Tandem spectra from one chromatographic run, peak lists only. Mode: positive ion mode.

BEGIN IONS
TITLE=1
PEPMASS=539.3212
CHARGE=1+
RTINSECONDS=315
64.9778 14
67.9959 6
75.1054 6
80.9479 8
89.9780 5
91.8897 11
100.9872 7
137.0056 6
200.9531 10
287.8475 7
388.4073 7
503.2627 9
539.3202 100
END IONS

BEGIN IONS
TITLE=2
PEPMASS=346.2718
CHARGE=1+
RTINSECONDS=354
91.8881 1
346.2720 100
END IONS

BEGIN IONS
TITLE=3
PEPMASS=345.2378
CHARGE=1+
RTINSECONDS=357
76.0395 1
91.8884 1
119.0859 1
345.2379 100
END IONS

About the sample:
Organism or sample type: Homo sapiens
MS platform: Q Exactive
Preparation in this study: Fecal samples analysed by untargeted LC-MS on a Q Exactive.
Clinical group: inflammatory bowel disease
Material: feces
Dataset: IBD Stool Samples Metabolomics
Keywords: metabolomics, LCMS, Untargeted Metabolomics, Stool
